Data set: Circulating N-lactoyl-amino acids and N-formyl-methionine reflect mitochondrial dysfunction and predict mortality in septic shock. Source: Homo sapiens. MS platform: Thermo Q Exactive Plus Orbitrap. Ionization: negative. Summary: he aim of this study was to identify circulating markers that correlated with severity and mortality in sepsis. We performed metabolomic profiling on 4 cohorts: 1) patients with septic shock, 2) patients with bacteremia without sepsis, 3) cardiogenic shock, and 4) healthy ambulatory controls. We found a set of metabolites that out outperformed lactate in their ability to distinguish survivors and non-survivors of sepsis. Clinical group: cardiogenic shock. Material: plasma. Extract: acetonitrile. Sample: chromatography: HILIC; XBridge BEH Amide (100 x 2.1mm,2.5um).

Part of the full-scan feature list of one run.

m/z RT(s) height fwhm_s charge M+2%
411.056 130 1.2e5 13 1 104
303.681 130 1.1e5 17 - -
162.920 130 5.0e4 14 - -
393.042 130 3.9e4 7 - -
264.921 130 3.5e4 13 - -
226.761 130 2.5e4 17 - -
186.974 132 4.8e5 13 - -
230.978 132 2.1e5 10 - -
80.920 132 1.9e5 12 - -
114.936 132 7.5e4 28 - -
179.930 132 6.1e4 12 - -
140.986 132 6.0e4 14 - -
510.253 132 5.2e4 18 - -
188.970 132 4.0e4 11 - -
255.620 132 2.6e4 33 - -
141.923 132 2.4e4 8 - -
232.975 133 2.1e5 10 - -
301.683 133 9.4e4 16 - -
220.767 133 7.1e4 18 - -
74.025 133 6.9e4 65 - -
252.124 133 2.7e4 17 - -
194.057 133 2.4e4 6 - -
602.347 134 5.8e5 27 1 -
189.004 134 5.0e5 16 1 -
211.073 134 4.8e5 12 - -
255.125 134 2.5e5 17 - -
604.363 134 1.7e5 28 1 -
161.009 134 1.6e5 17 - -
151.040 134 1.2e5 25 - -
287.612 134 1.1e5 34 2 -
248.768 134 5.2e4 17 - -
190.946 134 4.7e4 14 - -
508.339 134 3.8e4 22 - -
120.909 134 3.2e4 7 - -
528.309 134 3.1e4 29 - -
587.346 134 2.8e4 22 - -
257.078 134 2.7e4 7 - -
117.019 135 3.2e5 17 - -
111.020 135 2.9e5 11 - -
563.347 135 2.5e5 22 1 -
